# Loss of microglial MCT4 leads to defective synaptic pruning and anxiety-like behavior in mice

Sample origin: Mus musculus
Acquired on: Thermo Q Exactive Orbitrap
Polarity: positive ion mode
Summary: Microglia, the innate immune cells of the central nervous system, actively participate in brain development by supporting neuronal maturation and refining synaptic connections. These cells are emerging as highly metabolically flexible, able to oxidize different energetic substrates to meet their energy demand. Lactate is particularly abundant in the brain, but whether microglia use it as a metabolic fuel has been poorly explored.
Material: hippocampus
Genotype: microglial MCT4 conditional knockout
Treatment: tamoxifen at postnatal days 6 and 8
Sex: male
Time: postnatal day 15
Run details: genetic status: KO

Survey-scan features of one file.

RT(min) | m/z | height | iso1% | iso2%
1.55 | 209.946 | 2.2e5 | - | -
1.55 | 154.984 | 1.6e5 | - | -
1.55 | 220.935 | 1.4e5 | - | -
1.55 | 197.001 | 1.2e5 | - | -
1.55 | 111.023 | 9.0e4 | - | -
1.55 | 183.982 | 6.8e4 | - | -
1.55 | 314.850 | 5.4e4 | - | -
1.55 | 226.016 | 5.4e4 | - | -
1.55 | 139.112 | 4.3e4 | - | -
1.55 | 157.029 | 4.0e4 | - | -
1.55 | 70.065 | 3.9e4 | - | -
1.55 | 212.000 | 3.6e4 | - | -
1.55 | 138.991 | 3.6e4 | - | -
1.55 | 260.010 | 3.4e4 | - | -
1.55 | 98.961 | 3.4e4 | - | -
1.55 | 78.500 | 3.4e4 | - | -
1.55 | 111.081 | 3.1e4 | - | -
1.55 | 227.128 | 3.0e4 | - | -
1.55 | 127.112 | 2.9e4 | - | -
1.55 | 169.008 | 2.7e4 | - | -
1.56 | 227.983 | 1.1e5 | - | -
1.56 | 138.986 | 4.2e4 | - | -
1.57 | 211.169 | 4.0e4 | - | -
1.57 | 214.517 | 3.5e4 | - | -
1.57 | 139.982 | 4.6e5 | - | -
1.57 | 186.956 | 4.3e5 | - | -
1.57 | 114.972 | 2.3e5 | - | -
1.57 | 154.996 | 1.7e5 | - | -
1.57 | 186.981 | 1.6e5 | - | -
1.57 | 117.960 | 1.4e5 | - | -
1.57 | 96.961 | 1.4e5 | - | -
1.57 | 304.893 | 1.2e5 | - | -
1.57 | 298.877 | 1.1e5 | - | -
1.57 | 104.107 | 1.1e5 | - | -
1.57 | 181.993 | 7.2e4 | - | -
1.57 | 111.023 | 6.5e4 | - | -
1.57 | 162.967 | 6.0e4 | - | -
1.57 | 201.991 | 5.7e4 | - | -
1.57 | 217.105 | 4.9e4 | - | -
1.57 | 285.893 | 4.3e4 | - | -
1.57 | 417.847 | 4.1e4 | - | -
1.57 | 329.918 | 3.9e4 | - | -
1.57 | 112.510 | 3.8e4 | - | -
1.57 | 181.084 | 3.2e4 | - | -
1.57 | 157.123 | 2.9e4 | - | -
1.57 | 250.147 | 2.5e4 | - | -
1.58 | 167.977 | 4.7e4 | - | -
1.58 | 243.017 | 3.9e4 | - | -
1.58 | 72.045 | 3.7e4 | - | -
1.58 | 129.959 | 3.5e4 | - | -
1.58 | 230.009 | 3.5e4 | - | -
1.59 | 189.980 | 2.4e4 | - | -
1.59 | 125.096 | 4.7e4 | - | -
1.61 | 77.001 | 4.7e4 | - | -
1.61 | 116.524 | 4.2e4 | - | -
1.61 | 269.211 | 2.6e4 | - | -
1.62 | 115.964 | 3.4e5 | - | -
1.62 | 68.993 | 3.3e5 | - | -
1.62 | 89.506 | 2.0e5 | - | -
1.62 | 307.083 | 1.5e5 | 20 | -
1.62 | 132.978 | 1.3e5 | - | -
1.62 | 276.897 | 1.0e5 | - | -
1.62 | 111.023 | 8.6e4 | - | -
1.62 | 114.961 | 7.0e4 | - | -
1.62 | 139.048 | 6.2e4 | - | -
1.62 | 182.996 | 4.9e4 | - | -
1.62 | 159.006 | 4.3e4 | - | -
1.62 | 197.993 | 4.2e4 | - | -
1.62 | 124.544 | 3.5e4 | - | -
1.62 | 111.055 | 3.0e4 | - | -
1.62 | 120.015 | 3.0e4 | - | -
1.62 | 142.991 | 2.9e4 | - | -
1.62 | 224.128 | 3.4e5 | - | -
1.62 | 287.889 | 3.1e5 | - | -
1.62 | 125.071 | 8.9e4 | - | -
1.62 | 156.966 | 7.8e4 | - | -
1.62 | 113.969 | 6.2e4 | - | -
1.62 | 112.520 | 4.9e4 | - | -
1.62 | 229.975 | 3.9e4 | - | -
1.62 | 213.185 | 2.8e4 | - | -
1.62 | 115.029 | 2.6e4 | - | -
1.62 | 199.133 | 2.4e4 | - | -
1.62 | 135.946 | 2.3e4 | - | -
1.63 | 326.920 | 4.2e4 | - | -
1.63 | 112.956 | 3.7e4 | - | -
1.63 | 113.060 | 1.1e5 | - | -
1.63 | 107.517 | 7.1e4 | - | -
1.64 | 241.216 | 4.7e4 | - | -
1.64 | 242.100 | 1.8e5 | - | -
1.64 | 113.968 | 1.3e5 | - | -
1.64 | 127.076 | 1.0e5 | - | -
1.64 | 133.975 | 8.7e4 | - | -
1.64 | 141.965 | 3.9e4 | - | -
1.64 | 202.107 | 3.5e4 | - | -
1.64 | 159.055 | 3.4e4 | - | -
1.65 | 287.980 | 9.6e4 | - | -
1.65 | 198.037 | 7.1e4 | - | -
1.65 | 178.549 | 5.2e4 | - | -
1.65 | 608.088 | 5.2e4 | - | -
1.65 | 204.967 | 4.6e4 | - | -
1.65 | 271.001 | 3.8e4 | - | -
1.65 | 136.076 | 3.7e4 | - | -
1.65 | 187.964 | 3.1e4 | - | -
1.65 | 246.110 | 2.8e4 | - | -
1.66 | 215.016 | 1.3e5 | - | -
1.66 | 176.056 | 1.2e5 | - | -
1.66 | 78.500 | 3.7e4 | - | -
1.66 | 158.036 | 9.9e4 | - | -
1.66 | 225.131 | 5.3e4 | - | -
1.66 | 159.102 | 3.6e4 | - | -
1.66 | 147.990 | 3.5e4 | - | -
1.66 | 129.052 | 3.2e4 | - | -
1.66 | 85.029 | 3.0e4 | - | -
1.66 | 157.123 | 2.8e4 | - | -
1.66 | 151.112 | 2.4e4 | - | -
1.67 | 184.986 | 4.1e5 | - | -
1.67 | 200.972 | 2.4e5 | - | -
1.67 | 305.098 | 2.4e5 | - | -
1.67 | 322.077 | 1.6e5 | - | -
1.67 | 113.960 | 1.4e5 | - | -
1.67 | 98.509 | 1.3e5 | - | -
1.67 | 327.080 | 1.1e5 | - | -
1.67 | 182.977 | 1.1e5 | - | -
1.67 | 203.223 | 7.0e4 | - | -
1.67 | 344.059 | 6.1e4 | - | -
1.67 | 141.953 | 4.9e4 | - | -
1.67 | 195.138 | 4.5e4 | - | -
1.67 | 186.008 | 3.5e4 | - | -
1.67 | 99.015 | 2.9e4 | - | -
1.67 | 224.996 | 2.6e4 | - | -
1.67 | 100.011 | 3.4e5 | - | -
1.67 | 384.115 | 9.4e4 | - | -
1.67 | 101.060 | 7.4e4 | - | -
1.67 | 135.044 | 6.2e4 | - | -
1.67 | 109.065 | 3.4e4 | - | -
1.67 | 143.107 | 3.1e4 | - | -
1.67 | 144.066 | 3.0e4 | - | -
1.68 | 128.046 | 3.5e4 | - | -
1.68 | 82.537 | 4.1e5 | - | -
1.68 | 72.937 | 2.5e5 | - | -
1.68 | 247.167 | 1.3e5 | - | -
1.68 | 146.165 | 1.0e5 | - | -
1.68 | 90.529 | 6.2e4 | - | -
1.68 | 85.065 | 6.2e4 | - | -
1.69 | 208.133 | 3.8e5 | - | -
1.69 | 110.016 | 3.1e5 | - | -
1.69 | 154.983 | 2.2e5 | - | -
1.69 | 110.014 | 1.1e5 | - | -
1.69 | 133.975 | 1.1e5 | - | -
1.69 | 155.001 | 6.6e4 | - | -
1.69 | 98.995 | 4.5e4 | - | -
1.69 | 97.040 | 3.1e4 | - | -
1.70 | 189.124 | 1.7e5 | - | -
1.70 | 178.123 | 7.8e4 | - | -
1.70 | 180.160 | 4.5e4 | - | -
1.70 | 123.041 | 4.3e5 | - | -
1.70 | 151.036 | 2.8e5 | - | -
1.70 | 96.961 | 1.5e5 | - | -
1.70 | 73.532 | 7.6e4 | - | -
1.70 | 199.181 | 5.8e4 | - | -
1.71 | 163.133 | 4.3e5 | - | -
1.71 | 157.084 | 2.5e5 | - | -
1.71 | 181.988 | 2.1e5 | - | -
1.71 | 140.986 | 2.1e5 | - | -
1.71 | 112.967 | 1.9e5 | - | -
1.71 | 94.546 | 1.6e5 | - | -
1.71 | 247.129 | 1.5e5 | - | -
1.71 | 100.112 | 9.0e4 | - | -
1.71 | 154.967 | 7.5e4 | - | -
1.71 | 141.051 | 7.5e4 | - | -
1.71 | 173.001 | 7.2e4 | - | -
1.71 | 355.876 | 7.0e4 | - | -
1.71 | 113.036 | 6.3e4 | - | -
1.71 | 126.956 | 5.3e4 | - | -
1.71 | 331.915 | 5.1e4 | - | -
1.71 | 170.961 | 4.5e4 | - | -
1.71 | 318.887 | 4.2e4 | - | -
1.71 | 183.989 | 6.7e5 | - | -
1.71 | 261.131 | 5.1e5 | - | -
1.71 | 275.110 | 5.0e5 | - | -
1.71 | 136.062 | 4.1e5 | - | -
1.71 | 229.155 | 3.8e5 | - | -
1.71 | 256.176 | 2.4e5 | - | -
1.71 | 113.017 | 2.0e5 | - | -
1.71 | 270.155 | 2.0e5 | - | -
1.71 | 102.030 | 1.6e5 | - | -
1.71 | 103.032 | 1.4e5 | - | -
1.71 | 136.112 | 1.2e5 | - | -
1.71 | 112.519 | 1.1e5 | - | -
1.71 | 125.038 | 5.7e4 | - | -
1.72 | 144.081 | 6.8e5 | - | -
1.72 | 159.092 | 5.8e5 | - | -
1.72 | 118.065 | 4.8e5 | - | -
1.72 | 154.996 | 3.0e5 | - | -
1.72 | 261.145 | 2.5e5 | - | -
1.72 | 130.065 | 2.1e5 | - | -
1.72 | 276.181 | 2.0e5 | - | -
1.72 | 183.102 | 1.7e5 | - | -
1.72 | 95.044 | 1.6e5 | - | -
1.72 | 143.073 | 1.5e5 | - | -
1.72 | 89.008 | 1.3e5 | - | -
1.72 | 132.048 | 6.1e4 | - | -
1.72 | 104.532 | 5.6e4 | - | -
1.72 | 300.202 | 6.2e5 | - | -
1.72 | 283.175 | 3.9e5 | - | -
1.72 | 111.541 | 2.8e5 | - | -
1.72 | 231.170 | 9.5e4 | - | -
1.72 | 213.147 | 9.3e4 | - | -
1.72 | 169.006 | 6.4e4 | - | -
1.72 | 166.991 | 5.2e4 | - | -
1.73 | 314.181 | 2.8e5 | - | -
1.73 | 319.136 | 2.2e5 | - | -
1.73 | 222.149 | 1.0e5 | - | -
1.73 | 148.112 | 6.4e4 | - | -
1.73 | 102.037 | 2.2e5 | - | -
1.73 | 102.038 | 1.4e5 | - | -
1.73 | 229.137 | 1.0e5 | - | -
1.73 | 120.081 | 8.9e4 | - | -
1.73 | 89.060 | 5.4e4 | - | -
1.74 | 388.254 | 7.0e5 | - | -
1.74 | 167.107 | 8.0e4 | - | -
1.75 | 90.009 | 4.8e5 | - | -
1.75 | 110.016 | 4.6e5 | - | -
1.75 | 157.989 | 4.2e5 | - | -
1.75 | 141.984 | 4.0e5 | - | -
1.75 | 328.915 | 3.2e5 | - | -
1.75 | 155.987 | 2.8e5 | - | -
1.75 | 225.110 | 2.3e5 | - | -
1.75 | 112.520 | 1.5e5 | - | -
1.75 | 153.994 | 4.9e5 | - | -
1.75 | 476.307 | 3.9e5 | - | -
1.75 | 111.985 | 2.8e5 | - | -
1.75 | 520.333 | 2.7e5 | - | -
1.75 | 137.000 | 9.9e4 | - | -
1.75 | 127.967 | 7.3e4 | - | -
1.75 | 135.992 | 7.3e4 | - | -
1.75 | 124.040 | 5.7e4 | - | -
1.76 | 88.509 | 5.5e5 | - | -
1.76 | 114.091 | 5.3e5 | - | -
1.76 | 158.986 | 4.5e5 | - | -
1.76 | 185.115 | 3.7e5 | - | -
1.76 | 167.999 | 3.1e5 | - | -
1.76 | 200.996 | 2.9e5 | - | -
1.76 | 195.994 | 2.8e5 | - | -
1.76 | 212.012 | 2.5e5 | - | -
1.76 | 90.507 | 2.5e5 | - | -
1.76 | 159.084 | 2.1e5 | - | -
1.76 | 164.067 | 1.6e5 | - | -
1.76 | 160.984 | 7.3e4 | - | -
1.77 | 110.023 | 6.6e5 | - | -
1.77 | 68.993 | 6.0e5 | - | -
1.77 | 124.087 | 1.8e5 | - | -
1.77 | 174.999 | 1.1e5 | - | -
1.77 | 123.046 | 1.0e5 | - | -
1.77 | 778.268 | 9.3e4 | - | -
1.77 | 300.278 | 8.4e4 | - | -
1.77 | 164.144 | 7.8e4 | - | -
1.77 | 149.024 | 1.1e5 | - | -
1.77 | 91.505 | 1.0e5 | - | -
1.77 | 778.841 | 7.9e4 | - | -
1.77 | 908.145 | 7.7e4 | - | -
1.78 | 208.040 | 5.2e5 | - | -
1.78 | 260.186 | 3.8e5 | - | -
1.78 | 176.144 | 3.4e5 | - | -
1.78 | 74.097 | 1.7e5 | - | -
1.78 | 91.006 | 1.4e5 | - | -
1.78 | 908.315 | 9.8e4 | - | -
1.78 | 778.697 | 9.7e4 | - | -
1.78 | 150.996 | 9.1e4 | - | -
1.78 | 251.125 | 5.5e4 | - | -
1.78 | 169.978 | 5.5e5 | - | -
1.78 | 110.017 | 5.4e5 | - | -
1.78 | 212.143 | 5.1e5 | - | -
1.78 | 239.175 | 2.7e5 | - | -
1.78 | 199.015 | 2.3e5 | - | -
1.78 | 118.032 | 1.6e5 | - | -
1.78 | 143.011 | 1.5e5 | - | -
1.78 | 681.361 | 1.5e5 | - | -
1.78 | 778.554 | 1.3e5 | - | -
1.78 | 300.529 | 7.8e4 | - | -
1.78 | 166.991 | 5.9e4 | - | -
1.78 | 99.044 | 5.1e4 | - | -
1.79 | 223.142 | 5.6e5 | - | -
1.79 | 215.979 | 3.2e5 | - | -
1.79 | 89.060 | 4.5e4 | - | -
1.79 | 109.524 | 4.2e5 | - | -
1.79 | 171.100 | 3.3e5 | - | -
1.79 | 111.522 | 3.1e5 | - | -
1.79 | 111.023 | 2.6e5 | - | -
1.79 | 154.999 | 1.7e5 | - | -
1.79 | 183.010 | 1.5e5 | - | -
1.79 | 124.544 | 1.4e5 | - | -
1.79 | 132.035 | 1.2e5 | - | -
1.79 | 681.611 | 9.9e4 | - | -
1.79 | 133.530 | 7.6e4 | - | -
1.79 | 73.065 | 7.2e4 | - | -
1.79 | 145.986 | 7.1e4 | - | -
1.79 | 468.309 | 6.2e4 | - | -
1.79 | 153.091 | 5.8e4 | - | -
1.79 | 173.079 | 5.6e4 | - | -
1.79 | 145.036 | 5.6e4 | - | -
1.79 | 303.059 | 5.4e4 | - | -
1.80 | 180.045 | 6.9e5 | - | -
1.80 | 204.105 | 5.6e5 | - | -
1.80 | 130.522 | 1.7e5 | - | -
1.80 | 179.014 | 9.4e4 | - | -
1.80 | 139.999 | 7.3e4 | - | -
1.80 | 124.957 | 5.8e4 | - | -
1.80 | 101.060 | 4.6e4 | - | -
1.80 | 187.127 | 3.5e4 | - | -
1.81 | 321.131 | 4.0e5 | - | -
1.81 | 113.071 | 3.1e5 | - | -
1.81 | 178.991 | 1.4e5 | - | -
1.81 | 156.994 | 1.0e5 | - | -
1.81 | 195.020 | 8.6e4 | - | -
1.81 | 94.065 | 6.1e4 | - | -
1.81 | 236.907 | 4.5e4 | - | -
1.81 | 86.097 | 4.1e4 | - | -
1.81 | 135.003 | 3.8e4 | - | -
1.81 | 123.049 | 6.2e5 | - | -
1.81 | 213.142 | 5.2e5 | 12 | -
1.81 | 132.531 | 3.9e5 | - | -
1.81 | 299.149 | 2.8e5 | - | -
1.81 | 135.081 | 2.0e5 | - | -
1.81 | 112.021 | 1.1e5 | - | -
1.81 | 104.107 | 1.0e5 | - | -
1.81 | 108.023 | 8.2e4 | - | -
1.81 | 119.523 | 7.3e4 | - | -
1.81 | 140.068 | 6.0e4 | - | -
1.81 | 80.050 | 4.9e4 | - | -
1.81 | 114.055 | 4.6e4 | - | -
1.81 | 201.991 | 4.4e4 | - | -
1.81 | 197.014 | 4.2e4 | - | -
1.82 | 172.133 | 5.9e5 | - | -
1.82 | 194.115 | 5.4e5 | - | -
1.82 | 68.993 | 4.9e5 | - | -
1.82 | 615.404 | 2.7e5 | - | -
1.82 | 109.101 | 1.2e5 | - | -
1.82 | 217.191 | 1.2e5 | - | -
1.82 | 157.006 | 9.2e4 | - | -
1.82 | 227.128 | 5.1e4 | - | -
1.82 | 141.014 | 5.0e4 | - | -
1.82 | 126.956 | 4.1e4 | - | -
1.82 | 296.147 | 8.9e4 | - | -
1.82 | 124.059 | 7.2e4 | - | -
1.82 | 200.013 | 6.5e4 | - | -
1.82 | 267.158 | 5.7e4 | - | -
1.82 | 400.035 | 5.2e4 | - | -
1.82 | 164.136 | 3.4e4 | - | -
1.83 | 116.107 | 2.3e5 | - | -
1.83 | 132.035 | 1.2e5 | - | -
1.83 | 165.983 | 8.4e4 | - | -
1.83 | 302.305 | 7.5e4 | - | -
1.83 | 415.763 | 7.0e4 | - | -
1.83 | 288.641 | 4.7e4 | - | -
1.83 | 144.102 | 4.0e4 | - | -
1.83 | 139.112 | 3.2e4 | - | -
1.83 | 146.981 | 6.2e5 | - | -
1.83 | 213.983 | 4.7e5 | - | -
1.83 | 223.988 | 4.5e5 | - | -
1.83 | 404.222 | 4.5e5 | - | -
1.83 | 194.022 | 3.8e5 | - | -
1.83 | 181.015 | 3.0e5 | - | -
1.83 | 180.022 | 2.6e5 | - | -
1.83 | 131.035 | 1.8e5 | - | -
1.83 | 122.097 | 1.7e5 | - | -
1.83 | 274.274 | 9.4e4 | - | -
1.83 | 89.008 | 8.4e4 | - | -
1.83 | 278.610 | 7.9e4 | - | -
1.83 | 207.018 | 7.8e4 | - | -
1.83 | 330.228 | 6.9e4 | - | -
1.83 | 202.159 | 6.8e4 | - | -
1.83 | 190.958 | 6.5e4 | - | -
1.83 | 422.762 | 5.3e4 | - | -
1.83 | 73.047 | 5.1e4 | - | -
1.83 | 192.022 | 4.9e4 | - | -
1.83 | 121.101 | 4.1e4 | - | -
1.83 | 209.013 | 3.6e4 | - | -
1.84 | 400.271 | 1.3e5 | - | -
1.84 | 119.025 | 1.2e5 | - | -
1.84 | 117.066 | 9.6e4 | - | -
1.84 | 114.558 | 5.2e4 | - | -
1.84 | 187.134 | 5.1e4 | - | -
1.84 | 132.048 | 4.9e4 | - | -
1.84 | 354.933 | 4.7e4 | - | -
1.84 | 257.168 | 4.4e4 | - | -
1.84 | 102.066 | 1.2e5 | - | -
1.84 | 137.133 | 5.8e4 | - | -
1.84 | 424.778 | 5.1e4 | - | -
1.85 | 101.071 | 4.4e5 | - | -
1.85 | 110.017 | 4.2e5 | - | -
1.85 | 205.017 | 2.9e5 | - | -
1.85 | 88.509 | 2.6e5 | - | -
1.85 | 129.536 | 1.6e5 | - | -
1.85 | 194.118 | 1.2e5 | - | -
1.85 | 84.508 | 8.9e4 | - | -
1.85 | 570.283 | 8.5e4 | 50 | -
1.85 | 372.244 | 6.9e4 | - | -
1.85 | 100.112 | 5.3e4 | - | -
1.85 | 251.164 | 4.8e4 | - | -
